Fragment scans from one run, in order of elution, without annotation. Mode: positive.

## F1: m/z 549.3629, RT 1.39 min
+, 0-10%: 185.0774; 186.0779; 247.2089; 291.2342; 549.3657
++, 10-30%: 528.3415; 529.3752
++++, 70-100%: 184.0739; 546.3550

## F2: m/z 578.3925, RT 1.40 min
+, 0-10%: 502.3316; 578.3920
++, 10-30%: 184.0737; 507.2507; 566.3229
++++, 70-100%: 520.3412

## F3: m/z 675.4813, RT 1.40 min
+, 0-10%: 502.3283; 558.1680
++, 10-30%: 615.1861; 616.1826; 675.4801
+++, 30-70%: 520.3409
++++, 70-100%: 617.1796; 639.4086

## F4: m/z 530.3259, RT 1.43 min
+, 0-10%: 165.0902; 209.1172; 247.2062; 330.2805; 335.2556; 389.2663; 443.2756; 471.2527; 479.1915
++, 10-30%: 291.2329; 359.2081; 484.2852; 530.3224
+++, 30-70%: 361.2761; 485.3472
++++, 70-100%: 502.2916; 502.3739

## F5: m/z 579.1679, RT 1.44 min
+, 0-10%: 520.3401; 552.3460; 579.1656
+++, 30-70%: 521.3437
++++, 70-100%: 184.0740; 570.3575

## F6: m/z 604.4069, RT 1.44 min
+, 0-10%: 185.0773; 503.3356; 523.1102; 528.3444; 542.3282; 545.3450; 552.3475; 579.1699; 579.3374; 579.3981
++, 10-30%: 520.3433; 604.4152
++++, 70-100%: 184.0739; 521.3430; 546.3552; 570.3573

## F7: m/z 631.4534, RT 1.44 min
+, 0-10%: 59.0636; 499.1538; 523.1071; 552.3441; 558.1639; 572.1818; 579.1737; 579.3877; 579.5374; 604.3969; 604.4156
++, 10-30%: 520.3421; 614.1898
+++, 30-70%: 184.0731; 521.3425; 570.3594
++++, 70-100%: 546.3568; 631.4533

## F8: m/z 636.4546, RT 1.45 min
+, 0-10%: 184.0740; 195.0373; 292.2392; 520.3367; 521.3435; 558.1653; 570.3544; 572.1829; 614.1873; 619.1848
++, 10-30%: 546.3554; 619.4335
+++, 30-70%: 631.1955; 631.4548
++++, 70-100%: 636.4595

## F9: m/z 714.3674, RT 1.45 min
+, 0-10%: 184.0737; 502.3268; 610.1429; 619.4349; 631.1969; 631.4514; 636.3900; 654.1301
++, 10-30%: 636.4586; 672.1393; 714.3707
++++, 70-100%: 520.3403

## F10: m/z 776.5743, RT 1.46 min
+, 0-10%: 133.0863; 177.1120; 184.0731; 221.1392; 502.3304; 610.1401; 616.1750; 617.1805; 636.4619; 672.1403; 714.1502; 714.3729; 759.5558; 774.1220
++, 10-30%: 520.3407; 591.3589
++++, 70-100%: 776.5758

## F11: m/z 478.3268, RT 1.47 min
+, 0-10%: 165.0915; 209.1185; 217.0179; 247.2048; 291.2315; 306.2822
++, 10-30%: 460.2831
+++, 30-70%: 315.1811; 337.2740; 478.3264
++++, 70-100%: 441.3206; 458.3488

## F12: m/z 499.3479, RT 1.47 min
+, 0-10%: 59.0636; 187.0794; 263.2382; 291.2333; 306.2748; 481.3220
++, 10-30%: 185.0754; 186.0783; 315.1797; 460.2830
+++, 30-70%: 184.0734; 337.2745; 441.3207; 458.3479; 478.3232
++++, 70-100%: 478.2919; 499.3511

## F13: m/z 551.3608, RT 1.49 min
++, 10-30%: 526.3307
+++, 30-70%: 184.0731; 551.3555
++++, 70-100%: 544.3386

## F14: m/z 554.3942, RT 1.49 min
+, 0-10%: 554.3911
++, 10-30%: 544.3400
+++, 30-70%: 184.0734; 551.3564
++++, 70-100%: 496.3400

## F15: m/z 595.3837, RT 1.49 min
+, 0-10%: 478.3318; 554.3890
++, 10-30%: 544.3399; 551.3545
+++, 30-70%: 184.0734; 595.3809
++++, 70-100%: 496.3395

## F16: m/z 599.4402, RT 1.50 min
+, 0-10%: 104.1074; 478.3279; 535.2853; 544.3398; 554.3872
++, 10-30%: 184.0742; 551.3560; 595.3140
+++, 30-70%: 496.3390; 599.4403
++++, 70-100%: 595.3824

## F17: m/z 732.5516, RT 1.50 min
+, 0-10%: 133.0854; 177.1120; 184.0736; 478.3255; 595.3168; 595.3821; 599.4349; 614.1807; 630.1890; 672.2411; 690.3710; 690.5282; 715.5192
++, 10-30%: 547.3334
+++, 30-70%: 496.3398
++++, 70-100%: 732.5480

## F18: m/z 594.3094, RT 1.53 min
+, 0-10%: 104.1080; 162.9465; 387.2917; 409.2705; 419.1882; 431.1901; 449.1963; 475.2146; 478.2612; 534.2859; 548.3619; 572.3616; 573.3969; 592.4354
++, 10-30%: 533.2644; 590.4243
+++, 30-70%: 592.3376
++++, 70-100%: 594.3096

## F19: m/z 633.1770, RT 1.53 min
+, 0-10%: 419.1853; 449.1967; 478.2574; 478.2742; 498.1511; 534.2870; 535.2690; 549.2342; 571.1816; 572.3748
++, 10-30%: 533.2646; 590.4294; 633.1769
+++, 30-70%: 592.3350; 608.3108; 616.1774
++++, 70-100%: 594.3081

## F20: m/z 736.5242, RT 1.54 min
+, 0-10%: 459.2816; 618.1775; 671.4926
++, 10-30%: 503.3068; 736.5232
+++, 30-70%: 644.4935
++++, 70-100%: 688.5230

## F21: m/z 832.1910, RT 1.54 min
+, 0-10%: 459.2822; 617.1862; 618.1906; 638.1592; 656.1749; 719.4969
++, 10-30%: 503.3097; 644.4979; 736.5234
+++, 30-70%: 832.1912
++++, 70-100%: 688.5215

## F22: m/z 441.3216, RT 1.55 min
+, 0-10%: 147.0779; 227.1314; 247.2068; 291.2275; 315.1795
++, 10-30%: 165.0915; 209.1181; 441.3204
+++, 30-70%: 414.3234
++++, 70-100%: 271.1538; 397.2958

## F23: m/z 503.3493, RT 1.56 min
+, 0-10%: 315.2812; 486.3511
++, 10-30%: 185.0764; 186.0781; 480.3353
+++, 30-70%: 184.0735
++++, 70-100%: 498.3460

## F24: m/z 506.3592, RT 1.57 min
+, 0-10%: 184.0717; 185.0759; 259.1136; 359.2115; 365.2984; 486.3009; 503.3507; 503.3977
++, 10-30%: 480.3349; 486.3519; 487.3543; 503.3759; 504.3055
+++, 30-70%: 363.2899; 504.3493; 506.3581
++++, 70-100%: 498.3451

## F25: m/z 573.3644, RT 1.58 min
++, 10-30%: 528.3473; 573.3655
+++, 30-70%: 184.0737
++++, 70-100%: 546.3560

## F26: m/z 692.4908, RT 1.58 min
+, 0-10%: 496.3420; 497.3436; 573.3660; 583.4426
++, 10-30%: 415.2530; 498.3461; 546.3556; 692.4968
++++, 70-100%: 600.4653

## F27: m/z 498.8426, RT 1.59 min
+, 0-10%: 86.0980; 105.1111; 315.2852; 481.3372
++, 10-30%: 104.1085
+++, 30-70%: 185.0768; 186.0786; 480.3375
++++, 70-100%: 184.0739

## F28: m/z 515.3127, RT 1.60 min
+, 0-10%: 162.9473; 185.0774; 186.0791; 240.0996; 313.2746; 431.1887; 449.1985; 475.2158; 478.2598
++, 10-30%: 104.1082; 184.0743; 478.3300; 480.3336; 499.3495; 515.3130
++++, 70-100%: 498.3477

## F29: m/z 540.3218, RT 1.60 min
+, 0-10%: 162.9461; 327.2083; 419.1879; 419.2602; 480.3446; 499.3426; 534.2778; 534.3037; 540.3144
++, 10-30%: 184.0739; 313.2761; 437.2106; 449.1994; 478.2581; 485.7756
+++, 30-70%: 478.3307; 498.3482
++++, 70-100%: 515.3110

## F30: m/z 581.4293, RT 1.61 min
+, 0-10%: 86.0984; 510.3587
++, 10-30%: 523.3615; 552.3478
+++, 30-70%: 184.0740; 581.4310
++++, 70-100%: 570.3575

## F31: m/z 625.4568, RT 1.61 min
+, 0-10%: 104.1068; 185.0769; 510.3596; 523.3840; 581.4747
++, 10-30%: 184.0740; 523.3568; 552.3405; 581.3604
+++, 30-70%: 625.4548
++++, 70-100%: 570.3553; 581.4322

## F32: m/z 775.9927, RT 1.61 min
+, 0-10%: 104.1080; 184.0758; 198.0885; 478.3299; 510.3564; 522.3597; 581.2427; 581.3553; 581.4821; 625.4061
++, 10-30%: 515.3199; 552.3381; 625.3743; 775.9897
+++, 30-70%: 523.3606
++++, 70-100%: 570.3585; 581.4331; 625.4562

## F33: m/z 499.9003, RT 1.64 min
+, 0-10%: 105.1114; 166.0557; 314.2780; 419.2640; 422.2554; 479.3284; 482.3349; 497.7732; 498.3388
++, 10-30%: 187.0809; 316.2845
+++, 30-70%: 185.0764; 186.0778; 426.3580; 481.3388
++++, 70-100%: 184.0731; 478.3322

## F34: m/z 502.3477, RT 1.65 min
+, 0-10%: 184.0746; 185.0773; 186.0779; 426.3542; 481.3432; 485.3506; 500.3499
++, 10-30%: 443.2752; 478.3284
+++, 30-70%: 502.3488
++++, 70-100%: 499.3502

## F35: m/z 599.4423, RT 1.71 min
+, 0-10%: 104.1079; 554.3600
++, 10-30%: 184.0733
++++, 70-100%: 572.3707; 599.4380

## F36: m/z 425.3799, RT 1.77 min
+, 0-10%: 89.0614; 133.0865; 177.1124; 195.1223; 371.0515
++, 10-30%: 240.1521; 408.3415
+++, 30-70%: 407.3380
++++, 70-100%: 239.1499

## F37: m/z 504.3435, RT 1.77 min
+, 0-10%: 163.0164; 240.1491; 408.3437; 424.3647; 425.1986; 425.3661; 445.2728
++, 10-30%: 239.1509; 407.3369
+++, 30-70%: 429.3195
++++, 70-100%: 504.3459

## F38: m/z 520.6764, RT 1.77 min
+, 0-10%: 239.1482; 407.3353; 408.3409; 424.3649; 425.3655; 445.2698; 502.3264
++, 10-30%: 184.0735; 429.3195
++++, 70-100%: 504.3452

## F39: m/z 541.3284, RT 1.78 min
+, 0-10%: 162.9465; 185.0755; 240.0985; 321.2112; 339.2931; 445.2057; 445.2704; 457.2045; 475.2122; 501.2285; 502.3317; 504.2839; 523.3613
++, 10-30%: 104.1082; 184.0740; 429.3208
+++, 30-70%: 520.3408
++++, 70-100%: 504.3473

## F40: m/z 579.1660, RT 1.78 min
+, 0-10%: 117.0113; 184.0738; 223.0522; 321.2091; 335.1814; 339.2919; 433.1607; 457.2059; 504.2780; 523.3575; 560.3099
++, 10-30%: 475.2142; 520.3387
+++, 30-70%: 504.3479; 541.3290; 541.3684; 549.1584
++++, 70-100%: 579.1656

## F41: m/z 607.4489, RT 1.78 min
+, 0-10%: 86.0982; 541.3273
++, 10-30%: 184.0738; 504.3461
+++, 30-70%: 607.4413
++++, 70-100%: 522.3564

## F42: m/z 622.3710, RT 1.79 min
+, 0-10%: 321.2111; 445.2026; 475.2108; 501.2277; 522.3548; 541.3269; 562.3102
++, 10-30%: 184.0728; 504.2744; 560.3037
+++, 30-70%: 622.3719
++++, 70-100%: 620.3238

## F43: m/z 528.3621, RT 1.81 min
+, 0-10%: 492.3461
++, 10-30%: 469.2904
+++, 30-70%: 184.0738; 528.3661
++++, 70-100%: 510.3574

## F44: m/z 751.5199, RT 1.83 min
+, 0-10%: 503.3083
++, 10-30%: 547.3320; 702.5389
+++, 30-70%: 751.5202
++++, 70-100%: 746.5649

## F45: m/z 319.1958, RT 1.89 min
+, 0-10%: 56.9684; 147.0502; 151.0972; 153.0224; 183.0751; 221.0877; 274.9845; 298.1764; 298.2529; 317.1739
++, 10-30%: 217.0176; 298.2748
++++, 70-100%: 319.1946

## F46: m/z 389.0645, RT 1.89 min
+, 0-10%: 389.0664
++, 10-30%: 116.9685; 319.1957; 337.2070; 371.0557
++++, 70-100%: 195.0362

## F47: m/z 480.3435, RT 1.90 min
+, 0-10%: 104.1075; 181.0257; 184.0734; 195.0360; 240.0991; 308.2950; 371.0549; 411.0459; 419.2591
++, 10-30%: 462.2984
+++, 30-70%: 217.0179; 339.2907
++++, 70-100%: 480.3403

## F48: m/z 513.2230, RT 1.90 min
+, 0-10%: 184.0724; 232.9826; 250.9935; 319.1949; 480.3408
+++, 30-70%: 513.2220
++++, 70-100%: 482.3607

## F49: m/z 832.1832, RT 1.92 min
+, 0-10%: 521.1389; 594.1678; 612.1783; 626.1558; 663.4630; 698.4056
++, 10-30%: 638.1623; 658.5115; 698.1832
+++, 30-70%: 656.1710
++++, 70-100%: 832.1907

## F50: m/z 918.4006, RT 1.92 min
+, 0-10%: 521.1398; 612.1809; 626.1624; 658.5162; 663.4644; 698.1830
++, 10-30%: 594.1705
+++, 30-70%: 638.1598
++++, 70-100%: 656.1701; 832.1892; 918.4017

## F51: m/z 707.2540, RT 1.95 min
+, 0-10%: 324.9088; 342.9180; 360.9285; 463.0355; 511.3593; 647.1721; 655.1642; 655.3331
++, 10-30%: 484.3646; 512.3636; 513.2218; 513.3639; 655.3953
+++, 30-70%: 427.0109; 445.0233; 614.1826
++++, 70-100%: 655.5126; 707.2531

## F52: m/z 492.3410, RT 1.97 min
+, 0-10%: 86.0996; 163.0158; 184.8572; 226.9145; 268.9512; 310.9988; 353.0655; 355.0750; 363.1784; 419.2329; 433.2704; 475.2937
++, 10-30%: 329.0088
+++, 30-70%: 195.0360; 371.0551
++++, 70-100%: 492.3469

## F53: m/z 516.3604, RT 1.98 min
+, 0-10%: 166.0621; 433.2771; 457.2924
++, 10-30%: 327.2925; 492.3462; 516.3624
+++, 30-70%: 510.3566
++++, 70-100%: 184.0737

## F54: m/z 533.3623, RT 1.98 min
+, 0-10%: 104.1074; 146.9817; 328.2955
++, 10-30%: 327.2901
+++, 30-70%: 474.2682
++++, 70-100%: 473.2654

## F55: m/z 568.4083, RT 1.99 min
+, 0-10%: 492.3450; 530.3616; 568.4099
++, 10-30%: 184.0734
+++, 30-70%: 548.3727
++++, 70-100%: 510.3569

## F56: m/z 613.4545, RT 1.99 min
+, 0-10%: 492.3418; 533.3458; 548.3021; 548.3668; 568.3919; 568.4448; 591.3378
++, 10-30%: 104.1077; 591.3842
+++, 30-70%: 510.3584; 575.4166
++++, 70-100%: 613.4571

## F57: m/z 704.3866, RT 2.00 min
+, 0-10%: 184.0730; 492.3482; 498.1534; 630.3062
++, 10-30%: 557.1647; 704.3869
+++, 30-70%: 616.1789
++++, 70-100%: 510.3568

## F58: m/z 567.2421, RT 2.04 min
+, 0-10%: 59.0634; 397.2061; 472.2896; 531.1697
++, 10-30%: 526.4335; 567.2383
+++, 30-70%: 531.2750
++++, 70-100%: 531.3867

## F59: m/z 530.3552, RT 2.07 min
+, 0-10%: 505.3500
++, 10-30%: 184.0732; 523.4345
+++, 30-70%: 471.2850; 508.3781
++++, 70-100%: 523.3600; 530.3574

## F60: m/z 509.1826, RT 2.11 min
+, 0-10%: 104.1075; 159.0803; 184.0734; 239.1505; 240.1513; 241.1546; 271.2045; 279.1154; 321.0287; 335.1775; 348.2903; 397.0622; 423.3585; 448.9932
++, 10-30%: 223.0520; 440.3872; 453.1237
++++, 70-100%: 509.1868

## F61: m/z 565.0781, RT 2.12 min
+, 0-10%: 184.0733; 310.9983; 509.3802; 518.3604; 565.0843
++, 10-30%: 195.0360; 329.0087
++++, 70-100%: 371.0551; 536.3726

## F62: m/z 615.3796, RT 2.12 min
+, 0-10%: 268.9490; 310.9997; 556.1752; 565.0861
++, 10-30%: 329.0071; 536.3698; 615.3793
+++, 30-70%: 195.0358
++++, 70-100%: 371.0537

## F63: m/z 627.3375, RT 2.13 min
+, 0-10%: 329.0078; 615.4779; 616.1746; 627.3347
++, 10-30%: 97.0768; 195.0368; 371.0551; 536.3710; 556.1713; 615.3809
++++, 70-100%: 615.1868

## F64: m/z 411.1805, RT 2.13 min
++, 10-30%: 133.0653; 411.1828
++++, 70-100%: 217.0181

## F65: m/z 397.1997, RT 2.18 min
+, 0-10%: 135.0803; 151.0972; 177.1126; 295.1974; 331.2184; 353.2463; 356.2307; 377.2665; 377.2886
++, 10-30%: 119.0866; 263.1277; 296.1981; 313.2076; 314.2123
+++, 30-70%: 394.3545; 397.2021
++++, 70-100%: 195.1227; 377.3292

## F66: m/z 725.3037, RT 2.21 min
+, 0-10%: 447.2242; 469.0623; 477.2276; 506.2903; 531.3843; 546.3591; 562.3185
++, 10-30%: 531.2780
+++, 30-70%: 725.3052
++++, 70-100%: 195.0367; 622.3414

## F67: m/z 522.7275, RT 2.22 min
+, 0-10%: 295.0362; 296.1969; 313.2026; 337.2102; 339.2903; 355.2786
++, 10-30%: 104.1091; 332.2245; 504.3480
+++, 30-70%: 314.2112
++++, 70-100%: 184.0733; 337.2751

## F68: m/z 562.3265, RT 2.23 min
+, 0-10%: 146.9812; 162.9560
++, 10-30%: 503.2526
+++, 30-70%: 341.3069
++++, 70-100%: 487.2797; 546.3541; 562.3259

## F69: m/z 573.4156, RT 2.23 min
+, 0-10%: 162.9555
++, 10-30%: 341.3063; 503.2548
+++, 30-70%: 487.2796; 546.3525; 573.4169
++++, 70-100%: 562.3252

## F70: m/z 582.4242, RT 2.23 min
+, 0-10%: 487.2783; 503.2562; 506.3594; 546.3538; 573.4155
++, 10-30%: 562.3264; 582.4243
+++, 30-70%: 184.0737
++++, 70-100%: 524.3720

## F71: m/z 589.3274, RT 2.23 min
+, 0-10%: 395.0709; 506.3596; 546.3556; 562.3298; 573.4181; 582.4230
++, 10-30%: 59.0639; 184.0734
+++, 30-70%: 524.3705
++++, 70-100%: 589.3281

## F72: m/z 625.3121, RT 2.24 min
+, 0-10%: 589.4286
++, 10-30%: 524.3691; 625.3164
++++, 70-100%: 589.3288

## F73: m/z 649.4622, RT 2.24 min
+, 0-10%: 337.2076; 341.3069; 393.2323; 582.4222; 589.4286; 625.4940
++, 10-30%: 319.1949; 524.3710
+++, 30-70%: 625.3175
++++, 70-100%: 589.3253

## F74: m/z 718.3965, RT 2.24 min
+, 0-10%: 319.1949; 337.2049; 393.2328; 506.3587
++, 10-30%: 184.0732; 625.3127; 649.4688; 718.4044
+++, 30-70%: 589.3297; 649.4166
++++, 70-100%: 524.3712

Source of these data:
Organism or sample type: Mus musculus
Treatment: Mediterranean diet (maternal)
Method: QTOF positive mode
Time: 10.1 months of age
Material: plasma
Title: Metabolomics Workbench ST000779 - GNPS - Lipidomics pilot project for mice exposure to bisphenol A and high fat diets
